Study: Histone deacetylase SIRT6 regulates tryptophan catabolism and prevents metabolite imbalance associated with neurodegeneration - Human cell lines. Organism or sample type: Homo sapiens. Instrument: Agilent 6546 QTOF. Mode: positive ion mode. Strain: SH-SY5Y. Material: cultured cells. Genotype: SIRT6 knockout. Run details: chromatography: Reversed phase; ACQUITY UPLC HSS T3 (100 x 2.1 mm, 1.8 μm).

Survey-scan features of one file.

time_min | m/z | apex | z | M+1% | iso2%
4.72 | 187.057 | 2.3e4 | - | - | -
4.75 | 436.228 | 5.0e4 | 1 | 22 | -
4.75 | 285.278 | 2.8e4 | - | - | -
4.77 | 234.079 | 9.0e4 | 1 | 12 | 6
4.77 | 333.155 | 2.8e4 | - | - | -
4.79 | 169.083 | 1.8e4 | - | - | -
4.81 | 172.956 | 3.0e4 | - | - | -
4.81 | 380.131 | 2.5e4 | 1 | 23 | -
4.81 | 196.096 | 2.3e4 | - | - | -
4.85 | 302.196 | 3.7e4 | 1 | 21 | -
4.85 | 146.027 | 2.6e4 | - | - | -
4.93 | 233.193 | 1.1e5 | - | - | -
4.93 | 232.368 | 3.8e4 | - | - | -
4.93 | 403.181 | 3.6e4 | 1 | 22 | -
4.93 | 463.300 | 3.5e4 | - | - | -
4.93 | 312.094 | 2.4e4 | 1 | 17 | 40
4.93 | 343.197 | 1.9e4 | - | - | -
4.93 | 232.384 | 1.8e4 | - | - | -
4.95 | 425.163 | 3.3e4 | 1 | 23 | -
4.95 | 173.080 | 3.2e4 | 1 | 10 | -
4.98 | 364.117 | 9.9e4 | 1 | 16 | 6
4.98 | 246.144 | 3.2e4 | 1 | 13 | -
5.08 | 140.143 | 5.4e4 | - | - | -
5.10 | 269.110 | 2.2e4 | - | - | -
5.12 | 186.058 | 8.9e4 | 1 | 11 | 7
5.12 | 491.700 | 2.1e4 | 2 | 39 | -
5.12 | 162.112 | 1.7e4 | - | - | -
5.16 | 146.117 | 1.4e5 | - | - | -
5.18 | 445.228 | 3.1e4 | 1 | 24 | -
5.18 | 239.100 | 1.9e4 | - | - | -
5.21 | 122.096 | 3.0e4 | - | - | -
5.23 | 102.091 | 2.5e4 | - | - | -
5.23 | 124.073 | 2.4e4 | - | - | -
5.23 | 312.132 | 2.3e4 | 3 | 51 | -
5.23 | 362.155 | 1.9e4 | - | - | -
5.25 | 256.175 | 6.9e4 | 1 | 13 | -
5.25 | 277.104 | 5.7e4 | 1 | 13 | 9
5.25 | 239.236 | 3.4e4 | - | - | -
5.25 | 234.079 | 3.3e4 | 1 | 14 | -
5.27 | 432.208 | 1.9e4 | - | - | -
5.29 | 578.922 | 2.7e4 | - | - | -
5.29 | 348.249 | 2.5e4 | 1 | 25 | -
5.31 | 491.298 | 4.1e4 | 1 | 26 | -
5.31 | 260.641 | 3.5e4 | - | - | -
5.31 | 250.171 | 2.9e4 | - | - | -
5.31 | 328.138 | 2.9e4 | - | - | -
5.31 | 307.115 | 2.8e4 | - | - | -
5.31 | 344.254 | 1.9e4 | 1 | 28 | -
5.33 | 163.013 | 7.0e4 | - | - | -
5.33 | 141.031 | 2.4e4 | - | - | -
5.33 | 383.251 | 1.8e4 | - | - | -
5.35 | 135.101 | 7.8e4 | - | - | -
5.35 | 115.075 | 1.8e4 | - | - | -
5.37 | 243.112 | 2.4e4 | 1 | 20 | -
5.39 | 343.197 | 2.7e4 | 1 | 24 | -
5.41 | 146.027 | 1.7e4 | - | - | -
5.46 | 57.070 | 3.2e4 | - | - | -
5.46 | 320.123 | 2.5e4 | 1 | 19 | -
5.50 | 257.247 | 4.1e4 | - | - | -
5.50 | 182.985 | 3.8e4 | - | - | -
5.50 | 208.046 | 1.8e4 | - | - | -
5.52 | 375.187 | 1.8e4 | 1 | 21 | -
5.54 | 231.170 | 8.1e4 | 1 | 15 | -
5.54 | 141.958 | 3.0e4 | - | - | -
5.56 | 606.919 | 1.2e5 | - | - | -
5.56 | 132.077 | 6.2e4 | 1 | 6 | -
5.56 | 297.083 | 2.3e4 | - | - | -
5.56 | 104.070 | 1.9e4 | - | - | -
5.58 | 301.474 | 8.0e4 | - | - | -
5.58 | 280.960 | 3.0e4 | - | - | -
5.60 | 318.165 | 4.0e4 | 1 | 19 | -
5.60 | 324.152 | 3.2e4 | - | - | -
5.60 | 221.642 | 2.2e4 | - | - | -
5.64 | 125.986 | 2.7e4 | - | - | -
5.66 | 146.117 | 1.1e5 | - | - | -
5.66 | 270.168 | 7.5e4 | 2 | 31 | -
5.66 | 169.047 | 4.2e4 | - | - | -
5.66 | 129.054 | 2.8e4 | - | - | -
5.66 | 267.268 | 2.0e4 | 1 | 31 | -
5.71 | 61.039 | 5.8e4 | - | - | -
5.71 | 127.039 | 3.5e4 | - | - | -
5.73 | 348.176 | 2.6e4 | 1 | 20 | -
5.73 | 102.091 | 2.3e4 | - | - | -
5.81 | 183.099 | 1.1e5 | 1 | 11 | -
5.81 | 304.150 | 5.4e4 | - | - | -
5.81 | 202.086 | 4.6e4 | 1 | 14 | -
5.81 | 143.106 | 3.5e4 | - | - | -
5.81 | 264.093 | 1.9e4 | 2 | 27 | -
5.83 | 130.159 | 1.2e5 | 1 | 10 | -
5.83 | 309.663 | 7.6e4 | 2 | 36 | -
5.87 | 243.170 | 2.2e4 | - | - | -
5.89 | 320.078 | 6.6e4 | 1 | 13 | 7
5.89 | 415.175 | 6.4e4 | 1 | 20 | -
5.89 | 136.062 | 5.6e4 | - | - | -
5.89 | 253.118 | 4.2e4 | 1 | 15 | -
5.89 | 292.078 | 2.4e4 | - | - | -
5.89 | 270.097 | 2.2e4 | - | - | -
5.92 | 229.118 | 1.2e5 | 1 | 12 | 18
5.92 | 251.100 | 8.1e4 | 1 | 16 | -
5.94 | 285.105 | 2.5e4 | - | - | -
5.94 | 158.962 | 2.3e4 | - | - | -
5.96 | 502.297 | 2.2e4 | 1 | 30 | -
5.98 | 262.201 | 4.9e4 | 1 | 18 | -
5.98 | 376.171 | 3.6e4 | 1 | 21 | -
5.98 | 332.181 | 2.3e4 | 1 | 24 | -
6.00 | 178.053 | 1.0e5 | 1 | 8 | 6
6.00 | 200.035 | 9.6e4 | 1 | 9 | -
6.00 | 402.708 | 4.5e4 | 2 | 45 | -
6.00 | 439.131 | 3.8e4 | 1 | 24 | -
6.00 | 160.042 | 2.0e4 | - | - | -
6.00 | 222.017 | 1.9e4 | - | - | -
6.02 | 283.126 | 1.4e5 | 1 | 15 | -
6.02 | 150.058 | 6.3e4 | 1 | 7 | 8
6.02 | 305.108 | 3.4e4 | 1 | 19 | -
6.04 | 483.207 | 7.0e4 | 1 | 27 | -
6.06 | 226.053 | 3.8e4 | - | - | -
6.06 | 434.572 | 1.9e4 | - | - | -
6.08 | 401.250 | 1.2e5 | 1 | 20 | -
6.08 | 194.117 | 3.7e4 | - | - | -
6.10 | 274.158 | 9.8e4 | 2 | 32 | -
6.10 | 359.142 | 9.1e4 | 1 | 17 | -
6.10 | 158.003 | 6.3e4 | 1 | 7 | -
6.10 | 82.026 | 2.0e4 | - | - | -
6.10 | 547.307 | 1.8e4 | - | - | -
6.10 | 416.602 | 1.7e4 | 2 | 37 | -
6.10 | 415.218 | 1.7e4 | 1 | 29 | -
6.12 | 455.158 | 4.7e4 | 1 | 24 | -
6.12 | 358.196 | 1.8e4 | - | - | -
6.15 | 273.168 | 2.1e4 | - | - | -
6.15 | 289.089 | 2.0e4 | - | - | -
6.17 | 559.187 | 5.1e4 | 2 | 61 | -
6.17 | 102.091 | 4.4e4 | - | - | -
6.17 | 570.178 | 4.0e4 | 2 | 57 | -
6.19 | 81.520 | 1.0e5 | - | - | -
6.19 | 294.144 | 5.8e4 | 1 | 16 | -
6.19 | 488.263 | 3.8e4 | 3 | 58 | -
6.19 | 90.507 | 3.6e4 | - | - | -
6.21 | 285.082 | 1.1e5 | 1 | 15 | 10
6.21 | 323.038 | 5.5e4 | - | - | -
6.21 | 321.987 | 4.0e4 | - | - | -
6.21 | 519.240 | 3.6e4 | 1 | 24 | -
6.21 | 263.142 | 2.9e4 | - | - | -
6.21 | 190.053 | 2.5e4 | - | - | -
6.23 | 634.700 | 3.0e4 | 2 | 59 | -
6.25 | 623.709 | 4.3e4 | 2 | 64 | -
6.25 | 375.223 | 2.0e4 | - | - | -
6.27 | 301.170 | 4.9e4 | 2 | 39 | -
6.27 | 334.139 | 3.1e4 | - | - | -
6.29 | 181.083 | 3.3e4 | - | - | -
6.29 | 245.089 | 2.8e4 | - | - | -
6.29 | 250.645 | 2.6e4 | 2 | 28 | -
6.29 | 405.569 | 2.4e4 | 2 | 33 | -
6.29 | 363.624 | 1.8e4 | 2 | 40 | -
6.29 | 688.229 | 1.8e4 | 2 | 58 | -
6.31 | 89.507 | 1.1e5 | - | - | -
6.31 | 389.239 | 7.6e4 | 1 | 22 | -
6.31 | 73.532 | 6.7e4 | - | - | -
6.31 | 144.174 | 4.9e4 | - | - | -
6.31 | 376.171 | 3.6e4 | - | - | -
6.31 | 295.165 | 3.4e4 | 1 | 18 | -
6.33 | 140.068 | 1.1e5 | 1 | 8 | -
6.33 | 159.065 | 1.1e5 | - | - | -
6.33 | 61.007 | 3.0e4 | - | - | -
6.35 | 178.133 | 6.5e4 | 1 | 12 | -
6.35 | 113.059 | 3.0e4 | - | - | -
6.35 | 153.052 | 2.0e4 | - | - | -
6.40 | 244.154 | 5.7e4 | - | - | -
6.40 | 419.188 | 3.8e4 | 1 | 26 | -
6.40 | 401.202 | 3.7e4 | - | - | -
6.40 | 759.313 | 3.2e4 | - | - | -
6.40 | 318.164 | 2.7e4 | - | - | -
6.42 | 237.123 | 6.3e4 | - | - | -
6.42 | 765.002 | 3.6e4 | 1 | 37 | -
6.42 | 601.296 | 2.8e4 | 1 | 59 | -
6.42 | 332.181 | 2.2e4 | - | - | -
6.42 | 267.133 | 1.8e4 | - | - | -
6.44 | 130.065 | 1.0e5 | 1 | 14 | -
6.44 | 205.311 | 4.7e4 | - | - | -
6.44 | 205.335 | 4.1e4 | - | - | -
6.44 | 157.076 | 3.4e4 | - | - | -
6.44 | 471.153 | 3.1e4 | 1 | 26 | -
6.44 | 969.092 | 3.0e4 | 1 | 55 | 21
6.44 | 160.075 | 2.7e4 | - | - | -
6.44 | 868.137 | 2.7e4 | 1 | 34 | -
6.44 | 513.302 | 2.2e4 | - | - | -
6.44 | 203.081 | 2.1e4 | - | - | -
6.44 | 237.086 | 2.0e4 | - | - | -
6.46 | 132.080 | 1.4e5 | 1 | 10 | -
6.46 | 410.236 | 1.3e5 | - | - | -
6.46 | 146.060 | 1.1e5 | 1 | 12 | -
6.46 | 465.179 | 8.2e4 | 1 | 25 | -
6.46 | 144.080 | 5.4e4 | - | - | -
6.46 | 390.186 | 5.0e4 | 1 | 28 | -
6.46 | 667.195 | 4.8e4 | 1 | 39 | 31
6.46 | 435.259 | 4.7e4 | - | - | -
6.46 | 221.092 | 4.4e4 | - | - | -
6.46 | 810.132 | 4.0e4 | 1 | 33 | 13
6.46 | 407.170 | 3.9e4 | 1 | 26 | -
6.46 | 204.089 | 3.9e4 | 2 | 25 | -
6.46 | 118.065 | 3.3e4 | - | - | -
6.46 | 632.249 | 3.1e4 | 2 | 73 | -
6.46 | 346.154 | 2.9e4 | - | - | -
6.46 | 352.197 | 2.8e4 | 2 | 43 | -
6.46 | 170.060 | 2.6e4 | - | - | -
6.46 | 143.073 | 2.6e4 | - | - | -
6.46 | 205.372 | 2.5e4 | - | - | -
6.46 | 364.186 | 2.5e4 | 1 | 30 | -
6.46 | 916.181 | 2.4e4 | 1 | 43 | -
6.46 | 841.323 | 2.4e4 | 1 | 60 | -
6.46 | 912.162 | 2.3e4 | 1 | 39 | -
6.46 | 703.386 | 2.2e4 | - | - | -
6.46 | 205.882 | 1.9e4 | - | - | -
6.46 | 205.875 | 1.8e4 | - | - | -
6.46 | 624.260 | 1.8e4 | 2 | 92 | -
6.48 | 400.185 | 1.3e5 | - | - | -
6.48 | 398.170 | 9.3e4 | - | - | -
6.48 | 631.307 | 6.3e4 | - | - | -
6.48 | 364.222 | 6.1e4 | - | - | -
6.48 | 399.176 | 4.2e4 | - | - | -
6.48 | 788.170 | 3.1e4 | 1 | 29 | -
6.48 | 205.391 | 2.0e4 | - | - | -
6.50 | 449.200 | 4.1e4 | - | - | -
6.50 | 196.096 | 4.1e4 | - | - | -
6.50 | 182.115 | 2.6e4 | - | - | -
6.50 | 160.133 | 2.5e4 | - | - | -
6.50 | 205.354 | 2.2e4 | - | - | -
6.50 | 499.250 | 2.2e4 | - | - | -
6.50 | 218.078 | 2.0e4 | - | - | -
6.50 | 472.239 | 1.8e4 | - | - | -
6.50 | 345.151 | 1.7e4 | - | - | -
6.52 | 340.162 | 1.1e5 | 1 | 20 | -
6.52 | 453.150 | 8.4e4 | 1 | 25 | -
6.52 | 679.221 | 4.8e4 | 1 | 34 | -
6.52 | 698.385 | 4.2e4 | 1 | 43 | -
6.52 | 509.197 | 2.5e4 | - | - | -
6.52 | 239.070 | 2.2e4 | - | - | -
6.54 | 369.212 | 1.1e5 | 1 | 23 | -
6.54 | 115.087 | 1.0e5 | - | - | -
6.54 | 246.127 | 6.0e4 | 1 | 15 | -
6.54 | 96.081 | 5.5e4 | - | - | -
6.54 | 424.211 | 5.3e4 | - | - | -
6.54 | 327.099 | 4.7e4 | - | - | -
6.54 | 408.233 | 3.8e4 | - | - | -
6.54 | 153.578 | 3.4e4 | - | - | -
6.54 | 255.042 | 3.0e4 | - | - | -
6.54 | 317.144 | 3.0e4 | - | - | -
6.54 | 295.149 | 2.8e4 | - | - | -
6.54 | 311.127 | 2.7e4 | - | - | -
6.54 | 475.132 | 2.7e4 | - | - | -
6.54 | 265.035 | 2.5e4 | - | - | -
6.54 | 701.203 | 2.3e4 | - | - | -
6.54 | 169.058 | 2.2e4 | - | - | -
6.54 | 362.144 | 2.1e4 | - | - | -
6.54 | 223.092 | 2.0e4 | - | - | -
6.54 | 79.054 | 2.0e4 | - | - | -
6.54 | 878.086 | 1.8e4 | - | - | -
6.54 | 486.291 | 1.8e4 | - | - | -
6.54 | 69.070 | 1.8e4 | - | - | -
6.54 | 279.169 | 1.7e4 | - | - | -
6.56 | 90.976 | 1.4e5 | - | - | -
6.56 | 196.029 | 7.4e4 | - | - | -
6.56 | 307.115 | 5.8e4 | - | - | -
6.56 | 245.185 | 4.9e4 | - | - | -
6.56 | 82.945 | 4.9e4 | - | - | -
6.56 | 117.549 | 4.8e4 | - | - | -
6.56 | 510.193 | 4.7e4 | 2 | 50 | -
6.56 | 146.165 | 2.7e4 | - | - | -
6.56 | 125.535 | 2.6e4 | - | - | -
6.56 | 414.182 | 2.3e4 | - | - | -
6.56 | 307.019 | 2.2e4 | - | - | -
6.56 | 398.204 | 1.8e4 | - | - | -
6.58 | 102.091 | 1.3e5 | - | - | -
6.58 | 340.464 | 7.3e4 | 3 | 59 | -
6.58 | 380.111 | 4.9e4 | - | - | -
6.58 | 551.965 | 2.4e4 | - | - | -
6.58 | 303.094 | 2.4e4 | - | - | -
6.58 | 231.120 | 2.3e4 | - | - | -
6.58 | 109.560 | 2.1e4 | - | - | -
6.60 | 293.113 | 1.0e5 | - | - | -
6.60 | 315.094 | 7.2e4 | - | - | -
6.60 | 497.202 | 3.0e4 | - | - | -
6.60 | 498.017 | 2.0e4 | - | - | -
6.60 | 406.218 | 1.9e4 | 2 | 47 | -
6.60 | 498.267 | 1.8e4 | - | - | -
6.63 | 530.244 | 3.7e4 | - | - | -
6.63 | 502.249 | 2.9e4 | - | - | -
6.63 | 343.197 | 2.8e4 | - | - | -
6.63 | 425.200 | 2.5e4 | - | - | -
6.63 | 417.244 | 2.3e4 | - | - | -
6.65 | 295.128 | 1.2e5 | 1 | 18 | -
6.65 | 508.002 | 9.9e4 | 1 | 15 | -
6.65 | 249.086 | 8.1e4 | - | - | -
6.65 | 830.754 | 7.0e4 | 3 | 75 | -
6.65 | 712.362 | 6.6e4 | - | - | -
6.65 | 712.219 | 6.5e4 | - | - | -
6.65 | 830.586 | 5.3e4 | 3 | 141 | -
6.65 | 494.713 | 4.9e4 | - | - | -
6.65 | 712.505 | 4.6e4 | - | - | -
6.65 | 295.164 | 4.3e4 | - | - | -
6.65 | 261.130 | 4.2e4 | 1 | 16 | -
6.65 | 712.647 | 3.1e4 | - | - | -
6.65 | 988.419 | 3.0e4 | - | - | -
6.65 | 514.196 | 2.9e4 | - | - | -
6.65 | 573.288 | 2.7e4 | - | - | -
6.65 | 996.702 | 2.5e4 | - | - | -
6.65 | 996.903 | 2.3e4 | - | - | -
6.65 | 711.932 | 2.3e4 | - | - | -
6.65 | 541.344 | 2.2e4 | - | - | -
6.65 | 172.956 | 2.2e4 | - | - | -
6.65 | 339.663 | 2.1e4 | - | - | -
6.65 | 256.115 | 2.0e4 | - | - | -
6.65 | 830.418 | 1.9e4 | - | - | -
6.65 | 277.118 | 1.9e4 | - | - | -
6.65 | 434.572 | 1.9e4 | 2 | 43 | -
6.65 | 623.315 | 1.7e4 | - | - | -
6.67 | 258.662 | 1.4e5 | 2 | 36 | -
6.67 | 140.068 | 1.4e5 | - | - | -
6.67 | 321.130 | 7.4e4 | - | - | -
6.67 | 158.117 | 5.2e4 | - | - | -
6.67 | 862.371 | 1.8e4 | - | - | -
6.67 | 604.281 | 1.8e4 | 2 | 53 | -
6.69 | 327.134 | 1.4e5 | 1 | 15 | -
6.69 | 248.095 | 4.4e4 | - | - | -
6.69 | 118.094 | 3.2e4 | - | - | -
6.69 | 331.129 | 2.9e4 | - | - | -
6.69 | 433.207 | 2.5e4 | - | - | -
6.69 | 286.139 | 1.9e4 | - | - | -
6.69 | 417.215 | 1.7e4 | - | - | -
6.71 | 150.058 | 1.3e5 | - | - | -
6.71 | 236.032 | 1.1e5 | - | - | -
6.71 | 830.126 | 1.1e5 | 1 | 36 | -
6.71 | 901.388 | 9.4e4 | - | - | -
6.71 | 451.198 | 8.7e4 | 2 | 52 | -
6.71 | 396.158 | 8.3e4 | 1 | 22 | -
6.71 | 104.053 | 8.1e4 | - | - | -
6.71 | 383.129 | 6.6e4 | - | - | -
6.71 | 427.093 | 5.8e4 | - | - | -
6.71 | 383.228 | 5.4e4 | 1 | 24 | -
6.71 | 398.223 | 3.8e4 | 2 | 49 | -
6.71 | 795.438 | 3.7e4 | 1 | 49 | -
6.71 | 393.585 | 3.2e4 | - | - | -
6.71 | 412.558 | 3.0e4 | - | - | -
6.71 | 751.974 | 2.7e4 | - | - | -
6.71 | 427.218 | 2.5e4 | - | - | -
6.71 | 136.024 | 2.3e4 | - | - | -
6.71 | 323.163 | 2.1e4 | - | - | -
6.71 | 409.213 | 1.8e4 | - | - | -
6.71 | 128.036 | 1.8e4 | - | - | -
6.71 | 277.188 | 1.8e4 | - | - | -
6.71 | 98.060 | 1.7e4 | - | - | -
6.73 | 923.370 | 1.1e5 | - | - | -
6.73 | 703.932 | 6.6e4 | - | - | -
6.73 | 704.075 | 6.2e4 | - | - | -
6.73 | 470.739 | 6.0e4 | 2 | 52 | -
6.73 | 703.789 | 5.7e4 | - | - | -
6.73 | 820.920 | 4.0e4 | 3 | 140 | -
6.73 | 420.544 | 3.3e4 | - | - | -
6.73 | 704.362 | 3.3e4 | - | - | -
6.73 | 405.568 | 2.9e4 | 2 | 35 | -
6.73 | 582.776 | 2.7e4 | - | - | -
6.73 | 145.049 | 2.4e4 | - | - | -
6.73 | 852.108 | 2.3e4 | - | - | -
6.73 | 185.077 | 2.2e4 | - | - | -
6.73 | 404.571 | 2.0e4 | - | - | -
6.73 | 820.752 | 1.7e4 | - | - | -
6.75 | 279.686 | 7.7e4 | - | - | -
6.75 | 708.511 | 6.4e4 | - | - | -
6.75 | 704.219 | 6.0e4 | - | - | -
6.75 | 708.366 | 5.8e4 | - | - | -
6.75 | 821.087 | 5.3e4 | - | - | -
6.75 | 415.218 | 5.1e4 | - | - | -
6.75 | 826.260 | 5.1e4 | 3 | 88 | -
6.75 | 826.093 | 4.7e4 | 3 | 132 | -
6.75 | 708.223 | 4.2e4 | - | - | -
6.75 | 225.109 | 4.2e4 | - | - | -
6.75 | 708.653 | 3.8e4 | - | - | -
6.75 | 821.420 | 3.8e4 | - | - | -
6.75 | 327.509 | 2.6e4 | - | - | -
6.75 | 991.311 | 2.2e4 | - | - | -
6.75 | 991.510 | 2.0e4 | - | - | -
6.75 | 616.317 | 1.9e4 | - | - | -
6.75 | 413.238 | 1.9e4 | - | - | -
6.77 | 985.679 | 1.3e5 | - | - | -
6.77 | 421.174 | 1.1e5 | - | - | -
6.77 | 286.175 | 1.1e5 | - | - | -
6.77 | 657.789 | 5.5e4 | - | - | -
6.77 | 991.675 | 5.3e4 | - | - | -
6.77 | 991.424 | 4.3e4 | 2 | 123 | -
6.77 | 322.175 | 3.8e4 | - | - | -
6.77 | 657.622 | 3.8e4 | 3 | 85 | -
6.77 | 722.795 | 2.7e4 | - | - | -
6.77 | 308.158 | 1.7e4 | - | - | -
6.79 | 822.242 | 1.2e5 | - | - | -
6.79 | 822.099 | 1.2e5 | - | - | -
6.79 | 822.385 | 1.0e5 | - | - | -
6.79 | 958.780 | 9.1e4 | 3 | 165 | -
6.79 | 821.956 | 7.4e4 | - | - | -
6.79 | 822.528 | 7.1e4 | - | - | -
6.79 | 733.084 | 7.0e4 | - | - | -
6.79 | 855.097 | 6.4e4 | 3 | 78 | -
